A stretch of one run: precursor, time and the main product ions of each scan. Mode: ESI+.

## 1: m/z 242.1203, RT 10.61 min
(224.205 100)
(182.149 85)
(225.232 85)
(196.109 44)
(199.161 43)
(218.919 29)
(200.201 23)
(168.993 17)
(206.179 15)
(87.073 12)
(197.991 12)
(152.145 12)
(142.177 11)
(239.020 10)

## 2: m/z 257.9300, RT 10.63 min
(241.208 100)
(240.141 56)
(239.272 16)
(215.030 12)
(199.940 10)
(199.156 9)
(223.260 8)
(198.082 6)
(215.981 5)
(181.096 4)
(197.029 4)
(121.045 3)
(212.177 3)
(183.164 3)

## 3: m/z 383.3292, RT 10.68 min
(365.265 100)
(323.182 56)
(324.382 13)
(157.085 11)
(247.283 11)
(239.256 10)
(366.330 9)
(295.237 9)
(301.215 8)
(339.232 8)
(163.180 8)
(253.243 7)
(325.278 7)
(107.104 7)

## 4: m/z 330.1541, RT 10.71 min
(207.002 100)
(313.225 47)
(312.180 46)
(268.289 37)
(186.046 36)
(270.227 22)
(269.318 18)
(272.096 13)
(258.169 12)
(243.194 12)
(244.950 9)
(271.111 9)
(295.227 8)
(144.993 7)

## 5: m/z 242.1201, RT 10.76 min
(224.245 100)
(182.101 31)
(199.881 18)
(137.089 7)
(198.226 7)
(214.055 5)
(106.094 5)
(183.120 4)
(169.052 4)
(109.114 4)
(130.148 4)
(221.975 4)
(196.050 3)
(223.181 3)

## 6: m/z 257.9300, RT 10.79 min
(241.182 100)
(240.289 57)
(215.077 29)
(239.303 18)
(221.236 16)
(183.085 16)
(129.056 11)
(223.212 11)
(212.946 10)
(155.099 9)
(212.189 9)
(211.175 8)
(138.152 7)
(216.156 7)

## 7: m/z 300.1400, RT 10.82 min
(283.183 100)
(282.236 60)
(185.112 12)
(215.176 8)
(184.199 7)
(230.192 7)
(171.171 7)
(242.290 6)
(151.918 4)
(213.237 4)
(109.076 4)
(170.168 4)
(96.077 4)
(255.310 4)

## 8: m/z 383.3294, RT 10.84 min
(365.303 100)
(323.108 50)
(366.179 18)
(157.089 11)
(247.221 10)
(324.244 10)
(123.042 9)
(163.135 8)
(281.118 8)
(219.124 7)
(295.143 7)
(309.330 6)
(325.316 5)
(287.278 5)

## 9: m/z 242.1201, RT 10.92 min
(182.119 100)
(225.072 81)
(224.183 43)
(200.000 37)
(181.187 21)
(206.141 20)
(168.089 14)
(108.848 13)
(164.011 12)
(162.113 11)
(106.006 10)
(133.147 9)
(196.928 9)
(198.160 8)

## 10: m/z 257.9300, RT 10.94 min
(241.143 100)
(240.118 59)
(212.187 23)
(163.956 22)
(197.096 19)
(198.128 15)
(183.940 15)
(147.848 13)
(187.100 10)
(216.148 9)
(134.941 8)
(132.016 8)
(128.898 8)
(157.093 7)

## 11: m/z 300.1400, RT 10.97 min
(283.103 100)
(282.062 91)
(254.137 17)
(272.248 15)
(240.235 14)
(177.099 13)
(242.084 11)
(188.173 11)
(226.129 11)
(256.929 8)
(168.167 8)
(255.094 7)
(152.055 7)
(245.031 7)

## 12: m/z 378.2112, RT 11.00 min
(262.046 100)
(280.057 99)
(128.953 85)
(360.285 55)
(245.144 43)
(209.988 41)
(252.117 37)
(276.314 37)
(111.081 37)
(190.768 37)
(101.946 34)

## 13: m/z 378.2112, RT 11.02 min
(360.209 100)
(123.068 29)
(292.986 25)
(99.123 21)
(318.175 21)
(142.088 18)
(195.104 14)
(337.048 12)
(241.948 12)
(293.821 12)
(361.370 12)
(315.144 11)
(346.155 11)
(115.002 10)

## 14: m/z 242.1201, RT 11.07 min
(182.035 100)
(224.246 88)
(184.045 52)
(225.173 44)
(169.142 31)
(199.954 30)
(197.134 29)
(214.201 29)
(196.127 24)
(183.169 24)
(128.090 24)
(145.903 21)
(111.097 19)
(206.108 16)

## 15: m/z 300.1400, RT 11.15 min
(283.177 100)
(282.164 41)
(222.124 17)
(265.194 15)
(215.043 15)
(164.975 12)
(245.256 11)
(258.092 11)
(253.264 10)
(193.057 10)
(124.132 10)
(281.213 9)
(89.001 7)
(107.950 6)

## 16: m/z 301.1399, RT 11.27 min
(240.215 100)
(245.158 11)
(283.332 10)
(241.189 7)
(217.169 6)
(170.997 6)
(284.237 6)
(259.057 6)
(265.181 6)
(119.122 5)
(164.906 5)
(189.033 4)
(255.209 4)
(200.223 4)

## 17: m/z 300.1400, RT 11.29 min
(283.090 100)
(282.301 87)
(243.210 32)
(255.207 26)
(107.107 21)
(265.252 20)
(240.252 19)
(124.138 17)
(99.088 14)
(182.095 14)
(168.149 13)
(245.260 13)
(90.020 11)
(241.293 11)

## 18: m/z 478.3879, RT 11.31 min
(460.295 100)
(461.353 40)
(478.390 38)
(391.253 37)
(393.029 27)
(418.247 23)
(419.205 17)
(343.191 13)
(442.203 13)
(357.129 13)
(443.209 12)
(397.179 10)
(437.149 9)
(405.268 9)

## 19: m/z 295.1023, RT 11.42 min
(207.098 100)
(277.212 95)
(149.132 94)
(109.101 75)
(277.142 68)
(123.081 67)
(123.040 39)
(139.968 38)
(198.954 38)
(274.059 37)
(221.113 37)
(98.891 35)
(93.003 34)

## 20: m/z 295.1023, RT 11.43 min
(277.192 100)
(182.934 39)
(235.268 14)
(259.238 8)
(122.946 7)
(237.230 6)
(139.066 6)
(149.161 6)
(278.246 5)
(136.989 5)
(151.061 5)
(159.143 4)
(253.115 4)
(157.149 4)

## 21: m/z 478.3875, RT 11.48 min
(460.305 100)
(391.255 81)
(461.297 78)
(343.123 31)
(443.274 26)
(392.890 21)
(393.981 19)
(420.318 17)
(123.090 17)
(390.187 17)
(404.248 16)
(347.931 16)
(356.961 16)
(397.257 15)

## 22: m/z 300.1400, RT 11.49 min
(283.323 100)
(282.209 37)
(254.188 22)
(240.102 16)
(178.143 10)
(162.110 8)
(242.031 8)
(213.790 8)
(245.130 8)
(273.174 8)
(165.128 8)
(123.097 7)
(255.100 6)
(223.170 6)

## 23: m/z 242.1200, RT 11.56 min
(224.112 100)
(182.179 46)
(225.169 42)
(195.924 20)
(168.137 16)
(214.082 14)
(186.031 13)
(169.011 12)
(197.850 11)
(169.984 11)
(166.213 8)
(223.175 8)
(200.130 7)
(156.173 7)

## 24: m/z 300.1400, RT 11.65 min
(283.137 100)
(282.272 37)
(241.070 27)
(114.052 20)
(204.130 16)
(268.134 12)
(180.166 10)
(167.973 10)
(154.055 7)
(211.962 7)
(239.117 5)
(265.258 5)
(209.011 5)
(102.110 4)

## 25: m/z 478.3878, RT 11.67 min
(460.286 100)
(461.247 58)
(391.208 28)
(343.066 28)
(392.983 25)
(419.091 24)
(418.328 21)
(420.273 19)
(443.266 13)
(435.382 12)
(442.505 11)
(359.200 11)
(390.278 11)
(393.973 10)

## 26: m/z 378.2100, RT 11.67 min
(280.058 100)
(128.953 98)
(262.045 92)
(277.149 42)
(131.071 41)
(351.992 41)
(99.044 40)

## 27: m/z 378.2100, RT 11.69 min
(360.248 100)
(361.178 42)
(293.020 33)
(337.024 33)
(97.001 31)
(113.032 27)
(123.056 26)
(319.114 19)
(318.187 19)
(342.070 18)
(101.049 15)
(110.987 13)
(290.140 13)
(354.994 13)

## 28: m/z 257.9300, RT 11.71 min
(240.203 100)
(241.055 66)
(239.054 31)
(199.057 21)
(147.048 17)
(171.992 16)
(198.091 14)
(156.824 14)
(212.204 10)
(150.909 10)
(140.095 10)
(158.117 10)
(142.886 9)
(206.185 9)

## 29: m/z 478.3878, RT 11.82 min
(460.263 100)
(461.206 72)
(391.222 65)
(393.900 25)
(419.094 23)
(418.167 23)
(420.317 18)
(442.137 17)
(357.004 14)
(392.783 14)
(436.915 14)
(405.206 11)
(432.328 11)
(348.208 10)

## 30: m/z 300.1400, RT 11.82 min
(282.223 100)
(283.257 56)
(240.092 28)
(258.803 17)
(241.038 16)
(242.119 15)
(226.119 13)
(223.102 11)
(168.073 8)
(186.170 8)
(212.165 6)
(218.073 6)
(134.101 5)
(245.079 5)

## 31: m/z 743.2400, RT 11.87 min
(658.024 100)
(725.383 91)
(683.176 61)
(724.415 54)
(726.545 51)
(685.613 48)
(658.946 34)
(607.472 26)
(700.443 24)
(706.750 22)
(624.617 19)
(555.450 19)
(473.292 19)
(645.283 18)

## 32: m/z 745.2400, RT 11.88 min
(727.490 100)
(726.567 67)
(728.481 58)
(685.511 57)
(659.975 42)
(660.971 30)
(683.859 29)
(684.713 29)
(687.088 24)
(699.408 17)
(627.126 13)
(353.989 12)
(640.468 12)
(555.299 11)

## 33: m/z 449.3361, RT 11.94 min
(431.183 100)
(389.129 34)
(433.010 28)
(440.398 20)
(363.896 14)
(432.151 13)
(413.197 12)
(406.803 10)
(361.256 10)
(391.294 8)
(364.930 8)
(385.473 8)
(387.141 7)
(403.316 6)

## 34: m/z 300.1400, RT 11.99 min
(283.047 100)
(282.125 72)
(240.135 29)
(167.948 18)
(164.941 16)
(123.026 15)
(239.124 15)
(245.055 11)
(114.045 11)
(201.136 10)
(263.043 9)
(137.078 9)
(229.074 9)
(244.084 9)

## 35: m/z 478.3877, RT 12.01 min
(460.233 100)
(461.219 49)
(391.249 31)
(418.082 23)
(394.102 21)
(392.954 16)
(343.125 16)
(357.313 16)
(420.291 14)
(419.223 14)
(404.347 11)
(435.768 10)
(405.314 8)
(442.083 8)

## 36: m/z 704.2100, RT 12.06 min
(686.557 100)
(685.662 73)
(619.132 48)
(687.566 39)
(569.301 27)
(643.727 25)
(668.957 25)
(695.175 24)
(357.158 20)
(641.314 19)
(644.490 19)
(503.386 18)
(620.000 17)
(447.187 16)

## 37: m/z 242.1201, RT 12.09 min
(224.100 100)
(225.135 33)
(182.109 28)
(199.842 20)
(214.025 14)
(81.013 13)
(225.862 11)
(124.130 10)
(174.860 8)
(106.092 6)
(159.042 6)
(138.148 6)
(196.249 5)
(165.195 4)

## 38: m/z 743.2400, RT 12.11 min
(658.008 100)
(725.483 94)
(683.245 68)
(724.451 60)
(686.100 60)
(726.379 60)
(658.878 56)
(685.153 53)
(351.079 40)
(708.450 38)
(613.320 34)
(617.501 34)
(707.317 28)
(657.307 28)

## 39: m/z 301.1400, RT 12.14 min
(240.231 100)
(171.062 9)
(245.139 8)
(214.950 5)
(197.054 5)
(185.125 5)
(193.190 5)
(241.032 4)
(213.206 4)
(168.893 3)
(227.167 3)
(164.900 3)
(211.083 3)
(259.123 3)

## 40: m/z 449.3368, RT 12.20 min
(328.834 100)
(431.355 19)
(229.082 17)
(109.101 17)
(128.952 13)
(275.102 12)
(328.928 11)

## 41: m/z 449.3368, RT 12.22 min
(431.359 100)
(389.265 32)
(413.378 28)
(432.421 22)
(391.334 18)
(363.948 17)
(386.906 11)
(441.118 11)
(364.966 10)
(345.305 9)
(440.248 9)
(329.018 9)
(321.368 8)
(390.103 7)

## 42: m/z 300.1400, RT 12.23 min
(283.246 100)
(240.122 19)
(214.968 13)
(253.140 12)
(270.981 10)
(254.153 9)
(264.259 9)
(151.085 9)
(188.069 9)
(206.085 8)
(177.985 8)
(168.159 7)
(265.251 7)
(173.863 6)

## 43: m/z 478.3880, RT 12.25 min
(460.336 100)
(461.248 96)
(392.936 36)
(418.169 35)
(419.282 32)
(391.287 30)
(420.191 25)
(443.278 23)
(390.406 19)
(123.034 18)
(343.200 17)
(393.934 16)
(357.012 16)
(358.112 14)

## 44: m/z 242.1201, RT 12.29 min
(224.142 100)
(182.012 78)
(225.235 50)
(214.958 32)
(196.086 32)
(92.972 30)
(184.098 29)
(181.169 27)
(157.183 25)
(223.279 25)
(142.143 24)
(200.149 24)
(130.163 19)
(168.179 18)

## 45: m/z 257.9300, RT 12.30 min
(241.098 100)
(240.002 49)
(239.225 22)
(117.131 17)
(223.074 15)
(222.152 14)
(198.051 13)
(216.141 13)
(230.195 11)
(135.942 9)
(212.920 9)
(123.040 8)
(137.922 8)
(158.065 8)

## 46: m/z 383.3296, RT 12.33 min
(365.285 100)
(323.371 25)
(322.757 21)
(157.182 16)
(295.251 15)
(253.188 13)
(366.311 12)
(247.229 11)
(301.359 10)
(327.143 10)
(347.377 9)
(251.187 9)
(324.332 9)
(163.203 8)

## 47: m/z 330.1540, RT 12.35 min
(207.044 100)
(313.115 43)
(268.277 26)
(312.145 19)
(186.039 15)
(272.207 14)
(245.104 11)
(124.023 9)
(253.190 7)
(256.113 7)
(169.061 7)
(295.341 6)
(145.018 6)
(242.181 6)

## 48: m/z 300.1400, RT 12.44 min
(283.115 100)
(282.042 85)
(179.149 25)
(240.094 23)
(256.158 22)
(127.104 21)
(266.069 20)
(254.093 18)
(168.020 17)
(240.990 17)
(183.059 12)
(242.258 12)
(265.270 11)
(176.033 11)

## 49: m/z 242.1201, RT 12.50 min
(224.097 100)
(182.091 27)
(225.030 25)
(182.985 18)
(142.022 12)
(200.076 12)
(102.065 10)
(137.160 9)
(214.223 9)
(193.993 8)
(156.100 7)
(167.096 7)
(223.063 7)
(184.201 6)

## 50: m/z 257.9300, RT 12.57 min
(241.196 100)
(240.174 18)
(222.028 11)
(221.105 9)
(183.134 9)
(196.082 8)
(123.061 7)
(173.103 6)
(223.068 6)
(168.077 6)
(137.184 5)
(217.255 5)
(172.176 5)
(97.030 5)

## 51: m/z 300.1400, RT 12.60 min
(282.166 100)
(283.082 88)
(240.994 45)
(222.228 22)
(254.219 15)
(239.983 13)
(238.210 12)
(266.181 12)
(265.259 11)
(138.961 11)
(114.049 11)
(197.074 11)
(242.284 9)
(193.177 8)

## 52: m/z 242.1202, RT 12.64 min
(182.145 100)
(225.236 83)
(224.138 76)
(111.060 30)
(183.014 24)
(196.024 23)
(154.074 19)
(223.134 19)
(206.054 16)
(200.059 16)
(81.021 15)
(199.037 14)
(198.161 14)
(127.019 11)

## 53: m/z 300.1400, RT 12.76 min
(283.168 100)
(282.237 94)
(240.135 52)
(167.994 45)
(254.180 29)
(177.123 22)
(140.167 22)
(242.998 20)
(164.163 17)
(158.959 16)
(113.061 16)
(269.326 11)
(182.120 9)
(207.023 8)

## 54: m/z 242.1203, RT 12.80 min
(224.019 100)
(225.126 62)
(182.105 54)
(200.025 25)
(196.201 17)
(136.027 17)
(215.070 16)
(141.999 15)
(169.222 15)
(113.062 13)
(140.102 12)
(206.097 12)
(183.104 12)
(171.089 11)

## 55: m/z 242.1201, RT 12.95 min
(224.246 100)
(182.032 59)
(225.242 52)
(242.117 34)
(200.126 21)
(206.112 17)
(128.088 12)
(181.010 11)
(111.135 10)
(198.089 8)
(185.003 7)
(141.883 7)
(123.126 7)
(172.171 7)

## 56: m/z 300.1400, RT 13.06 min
(282.152 100)
(283.130 92)
(240.038 22)
(223.267 15)
(214.883 13)
(243.013 13)
(258.144 12)
(138.966 12)
(125.012 11)
(142.935 11)
(214.087 10)
(241.156 9)
(165.027 9)
(258.940 9)

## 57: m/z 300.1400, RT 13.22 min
(283.278 100)
(282.264 50)
(239.968 29)
(226.191 23)
(198.044 18)
(265.315 12)
(214.901 11)
(242.168 10)
(151.019 10)
(244.272 8)
(153.042 8)
(186.176 7)
(257.937 7)
(228.195 6)

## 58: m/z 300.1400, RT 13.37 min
(283.110 100)
(282.227 65)
(279.173 20)
(254.227 17)
(149.015 16)
(240.123 13)
(237.233 13)
(149.956 10)
(168.033 10)
(200.088 9)
(165.005 7)
(240.992 7)
(242.154 7)
(236.124 7)

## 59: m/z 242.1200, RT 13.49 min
(224.068 100)
(225.029 41)
(182.198 22)
(200.087 16)
(195.960 16)
(199.175 14)
(111.122 13)
(128.100 12)
(207.046 12)
(172.148 11)
(169.065 11)
(206.126 10)
(86.116 10)
(197.210 8)

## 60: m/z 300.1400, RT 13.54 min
(283.169 100)
(282.183 60)
(240.211 53)
(200.159 22)
(272.271 14)
(111.139 12)
(241.097 12)
(114.137 11)
(122.010 10)
(168.044 9)
(193.196 9)
(199.250 9)
(225.015 8)
(223.178 8)

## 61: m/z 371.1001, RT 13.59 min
(285.009 100)
(355.069 87)
(266.999 64)
(281.051 10)
(299.061 7)
(149.045 5)
(268.977 4)
(339.036 4)

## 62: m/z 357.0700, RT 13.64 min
(357.067 100)
(287.006 44)
(268.996 30)
(286.009 19)
(285.009 17)
(267.999 12)
(266.998 11)
(341.034 3)
(270.975 2)
(209.077 2)

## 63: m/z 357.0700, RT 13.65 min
(269.032 100)
(357.065 36)
(266.938 30)
(287.053 28)
(267.981 18)
(339.174 12)
(285.081 11)
(270.972 8)
(283.126 7)
(341.090 5)
(286.090 5)
(297.084 5)
(340.386 4)
(315.146 4)

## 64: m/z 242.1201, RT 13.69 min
(224.059 100)
(225.236 77)
(182.228 58)
(200.132 33)
(155.182 21)
(222.950 20)
(111.021 18)
(186.191 15)
(184.194 13)
(168.036 12)
(178.118 9)
(207.852 8)
(214.137 8)
(106.987 7)

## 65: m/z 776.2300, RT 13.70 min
(355.069 100)
(281.050 41)
(341.017 35)
(299.061 27)
(359.029 24)
(223.063 23)
(285.009 23)
(266.999 17)
(149.045 13)
(225.042 12)
(429.086 10)
(371.103 10)
(415.037 6)
(471.937 5)

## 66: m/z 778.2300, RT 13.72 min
(743.085 100)
(505.011 42)
(431.001 23)
(281.032 19)
(428.977 19)
(504.028 19)
(445.041 17)
(370.964 16)
(372.961 15)
(502.992 15)
(447.023 14)
(741.922 13)
(430.016 11)
(355.008 11)

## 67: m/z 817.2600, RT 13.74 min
(799.512 100)
(800.567 21)
(731.785 19)
(798.581 15)
(473.203 8)
(504.383 7)
(754.146 6)
(757.716 6)
(759.045 6)
(756.860 6)
(547.165 6)
(728.865 6)
(755.503 5)
(491.049 5)

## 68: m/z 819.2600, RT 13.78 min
(733.525 100)
(801.410 69)
(734.336 42)
(788.430 39)
(802.973 37)
(760.062 32)
(353.079 31)
(745.562 30)
(761.022 28)
(280.150 28)
(676.945 28)
(365.098 24)
(665.002 24)
(520.502 24)

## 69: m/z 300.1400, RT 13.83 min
(283.166 100)
(282.180 54)
(239.973 43)
(214.924 15)
(240.957 14)
(168.028 14)
(113.059 13)
(268.313 13)
(210.209 13)
(256.815 11)
(236.734 10)
(265.056 8)
(277.072 8)
(110.901 7)

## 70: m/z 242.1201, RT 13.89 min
(224.139 100)
(181.954 67)
(225.112 64)
(196.238 29)
(183.041 23)
(199.982 13)
(184.132 10)
(157.162 9)
(137.102 9)
(123.864 6)
(113.112 5)
(114.102 5)
(201.206 5)
(109.002 5)

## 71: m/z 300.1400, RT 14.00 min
(283.138 100)
(240.217 30)
(265.284 13)
(239.029 11)
(254.139 11)
(198.840 9)
(226.211 9)
(229.222 7)
(281.698 7)
(258.137 7)
(206.972 6)
(255.204 6)
(264.164 5)
(210.208 4)

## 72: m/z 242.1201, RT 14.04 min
(224.206 100)
(225.139 63)
(182.014 51)
(80.915 15)
(200.134 15)
(154.042 15)
(214.148 12)
(180.958 12)
(141.875 10)
(172.209 8)
(149.009 7)
(180.040 6)
(186.177 6)
(153.015 5)

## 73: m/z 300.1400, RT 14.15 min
(283.210 100)
(282.250 82)
(114.153 23)
(180.131 22)
(258.215 20)
(256.187 19)
(156.029 17)
(181.150 17)
(241.262 14)
(165.032 14)
(240.129 14)
(159.058 14)
(254.203 13)
(117.032 11)

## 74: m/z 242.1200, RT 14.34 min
(224.177 100)
(182.108 63)
(225.191 27)
(200.170 26)
(206.116 18)
(214.014 15)
(126.165 14)
(183.021 14)
(159.054 13)
(223.162 12)
(166.184 10)
(214.863 9)
(196.241 8)
(156.920 8)

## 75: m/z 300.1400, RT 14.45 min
(283.192 100)
(282.257 73)
(258.984 39)
(271.891 20)
(136.897 17)
(140.156 15)
(223.248 15)
(202.181 15)
(266.135 15)
(207.128 15)
(195.228 15)
(241.078 14)
(221.038 12)
(240.152 11)

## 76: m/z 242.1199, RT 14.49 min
(182.017 100)
(224.170 76)
(225.247 45)
(199.864 40)
(196.194 30)
(183.070 25)
(112.118 18)
(223.211 18)
(80.975 17)
(207.114 17)
(130.059 15)
(101.018 9)
(95.128 8)
(100.078 8)

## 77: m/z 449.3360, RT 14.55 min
(328.834 100)
(109.101 22)
(123.117 18)
(139.075 12)
(95.085 12)
(361.299 11)
(348.967 11)
(277.207 10)
(226.884 10)
(91.937 9)
(371.099 9)

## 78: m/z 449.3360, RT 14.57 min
(431.307 100)
(389.438 27)
(432.262 19)
(413.294 14)
(391.262 11)
(361.369 9)
(364.974 8)
(407.769 7)
(319.245 7)
(440.335 6)
(337.399 6)
(347.186 6)
(388.821 6)
(363.952 5)

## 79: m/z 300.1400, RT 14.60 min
(282.231 100)
(283.247 97)
(240.002 62)
(168.110 33)
(265.309 31)
(205.136 29)
(254.322 29)
(212.198 28)
(183.175 27)
(242.120 23)
(159.020 16)
(222.117 14)
(128.066 14)
(125.146 11)

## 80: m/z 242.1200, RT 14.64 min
(182.079 100)
(224.199 72)
(225.118 39)
(169.048 22)
(155.157 21)
(81.091 21)
(196.229 20)
(214.090 20)
(206.185 16)
(184.186 16)
(182.958 15)
(207.099 12)
(200.869 11)
(128.172 9)

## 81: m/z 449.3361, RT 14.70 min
(328.833 100)
(109.101 17)
(95.085 17)
(364.783 14)
(137.132 13)
(430.783 13)
(105.941 11)
(117.924 11)
(270.910 10)

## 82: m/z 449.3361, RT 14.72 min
(431.345 100)
(389.268 30)
(361.407 17)
(440.327 16)
(391.322 15)
(413.363 13)
(364.977 11)
(407.987 10)
(432.387 8)
(403.374 7)
(151.073 6)
(337.361 6)
(123.089 6)
(387.043 6)

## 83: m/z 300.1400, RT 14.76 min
(282.087 100)
(283.134 88)
(239.951 40)
(241.229 31)
(226.251 30)
(258.106 23)
(264.292 21)
(285.168 18)
(113.882 13)
(254.301 12)
(212.213 11)
(168.003 11)
(218.056 11)
(225.255 11)

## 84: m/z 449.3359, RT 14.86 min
(328.834 100)
(123.116 35)
(123.080 26)
(128.954 23)
(121.101 20)
(95.085 19)
(361.305 16)
(294.687 15)
(416.957 15)
(151.148 14)
(307.948 14)
(313.921 14)
(111.084 14)
(444.864 14)

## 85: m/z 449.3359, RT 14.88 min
(431.467 100)
(389.334 37)
(391.249 22)
(432.376 18)
(440.522 14)
(413.488 12)
(403.398 10)
(390.304 10)
(349.292 10)
(309.328 9)
(123.038 9)
(367.179 9)
(375.361 9)
(427.838 8)

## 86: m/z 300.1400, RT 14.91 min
(283.096 100)
(282.300 89)
(240.958 60)
(158.906 26)
(222.202 26)
(212.238 22)
(181.137 22)
(246.213 19)
(184.029 18)
(256.189 16)
(264.259 16)
(168.142 15)
(135.990 13)
(228.010 13)

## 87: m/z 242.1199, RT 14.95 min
(224.028 100)
(182.163 49)
(106.144 20)
(183.200 19)
(225.144 16)
(169.122 13)
(207.157 11)
(201.144 11)
(185.137 10)
(172.160 9)
(192.021 8)
(121.112 8)
(157.083 6)
(225.883 6)

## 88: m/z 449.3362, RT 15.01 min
(328.833 100)
(109.101 20)
(123.116 20)
(151.148 15)
(445.431 13)
(170.930 12)
(350.340 11)
(349.667 11)

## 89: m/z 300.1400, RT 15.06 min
(282.221 100)
(283.303 56)
(258.914 37)
(240.152 37)
(241.055 29)
(214.007 26)
(241.961 20)
(194.021 17)
(184.185 16)
(166.173 10)
(251.250 9)
(191.093 9)
(216.922 8)
(207.225 8)

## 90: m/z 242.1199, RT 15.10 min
(224.191 100)
(182.101 80)
(109.047 22)
(200.036 17)
(214.265 15)
(225.220 14)
(206.040 14)
(168.121 14)
(140.128 12)
(181.140 11)
(178.070 9)
(184.101 9)
(207.214 9)
(179.156 9)

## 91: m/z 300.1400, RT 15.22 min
(283.211 100)
(282.199 70)
(225.116 17)
(219.988 15)
(241.150 14)
(198.917 13)
(99.022 12)
(265.191 11)
(258.976 9)
(242.050 8)
(157.083 7)
(254.212 7)
(152.036 6)
(264.018 6)

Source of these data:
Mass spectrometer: LTQ Velos ETD
Run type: blank
Method: lipidomics LC-MS/MS positive mode
Study: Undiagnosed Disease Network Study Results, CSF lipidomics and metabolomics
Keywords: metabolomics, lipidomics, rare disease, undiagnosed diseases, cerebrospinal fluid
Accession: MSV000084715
